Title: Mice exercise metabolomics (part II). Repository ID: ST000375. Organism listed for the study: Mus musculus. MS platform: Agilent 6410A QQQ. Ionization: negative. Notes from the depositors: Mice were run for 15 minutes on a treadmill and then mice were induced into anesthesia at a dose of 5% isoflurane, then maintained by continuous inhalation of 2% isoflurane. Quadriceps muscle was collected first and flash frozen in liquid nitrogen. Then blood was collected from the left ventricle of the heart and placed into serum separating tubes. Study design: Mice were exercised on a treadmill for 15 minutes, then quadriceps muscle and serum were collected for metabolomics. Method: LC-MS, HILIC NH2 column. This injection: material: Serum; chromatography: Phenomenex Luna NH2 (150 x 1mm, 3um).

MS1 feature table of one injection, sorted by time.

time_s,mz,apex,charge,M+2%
1801,173.960,1.4e3,-,-
1801,345.095,9.5e2,-,-
1801,136.894,8.7e2,-,-
1801,297.825,8.1e2,-,-
1801,259.924,7.5e2,-,-
1802,234.926,1.9e3,-,-
1802,997.015,1.8e3,1,-
1802,271.162,1.0e3,-,-
1802,275.111,8.9e2,-,-
1802,311.914,8.9e2,-,-
1803,314.909,1.1e3,-,-
1803,257.822,1.1e3,-,-
1803,332.920,9.7e2,-,-
1804,143.112,1.7e3,-,-
1804,116.930,7.2e2,-,-
1805,209.073,1.3e3,-,-
1805,173.963,1.0e3,-,-
1806,330.976,9.7e2,-,-
1807,265.152,1.6e3,-,-
1807,364.896,1.5e3,-,-
1808,134.901,1.8e3,-,-
1808,171.143,1.7e3,-,-
1808,274.057,1.6e3,-,-
1808,256.241,1.6e3,-,-
1808,230.994,7.6e2,-,-
1810,199.175,1.2e3,-,-
1810,345.093,1.1e3,-,-
1811,336.902,2.1e3,-,-
1811,197.811,1.8e3,-,-
1811,196.911,1.1e3,-,-
1811,129.098,8.7e2,-,-
1811,211.069,7.4e2,-,-
1812,212.935,9.0e2,-,-
1812,195.043,8.7e2,-,-
1812,331.108,8.4e2,-,-
1813,364.894,1.2e3,-,-
1813,199.806,1.0e3,-,-
1813,234.007,8.3e2,-,-
1813,290.911,7.6e2,-,-
1815,177.046,1.7e3,-,-
1815,241.221,1.0e3,-,-
1815,262.069,9.4e2,-,-
1815,255.826,8.0e2,-,-
1816,271.093,9.6e2,-,-
1816,199.811,8.5e2,-,-
1816,250.049,8.0e2,-,-
1817,285.053,8.0e2,-,-
1818,130.994,8.6e2,-,-
1819,208.077,2.2e3,-,-
1819,136.897,7.6e2,-,-
1820,336.899,2.0e3,1,-
1820,211.065,9.3e2,-,-
1820,195.038,9.1e2,-,-
1820,357.002,7.3e2,-,-
1821,196.906,1.0e3,-,-
1821,199.171,1.0e3,-,-
1821,487.285,7.6e2,-,-
1822,257.823,1.1e3,-,-
1822,366.889,8.3e2,-,-
1822,212.933,7.4e2,-,-
1823,248.047,1.5e3,-,-
1823,284.271,9.2e2,-,-
1823,136.894,9.1e2,-,-
1824,325.024,2.2e3,-,-
1824,364.890,1.2e3,-,-
1824,253.020,1.0e3,-,-
1825,271.087,9.0e2,-,-
1825,135.974,7.4e2,-,-
1826,136.939,1.3e3,-,-
1826,487.290,7.6e2,-,-
1827,115.080,1.4e3,-,-
1827,313.910,8.8e2,-,-
1827,198.958,8.0e2,-,-
1827,276.053,7.3e2,-,-
1828,209.941,1.7e3,-,-
1829,233.930,2.0e3,-,-
1829,310.906,9.5e2,-,-
1829,327.027,7.9e2,-,-
1830,197.813,2.0e3,-,-
1830,263.059,1.8e3,-,-
1830,195.816,1.5e3,-,-
1830,271.164,9.1e2,-,-
1830,329.096,8.6e2,-,-
1830,326.038,7.6e2,-,-
1831,160.845,1.1e3,-,-
1831,366.892,7.4e2,-,-
1832,396.869,8.5e2,-,-
1832,262.069,8.1e2,-,-
1833,644.965,7.5e2,-,-
1834,339.039,1.8e3,-,-
1834,180.995,8.5e2,-,-
1834,350.865,8.4e2,-,-
1834,190.019,7.7e2,-,-
1836,209.937,1.7e3,-,-
1836,195.813,1.3e3,-,-
1836,195.909,7.7e2,-,-
1837,134.898,2.1e3,-,-
1837,173.960,1.0e3,-,-
1838,329.100,8.5e2,-,-
1838,250.987,7.9e2,-,-
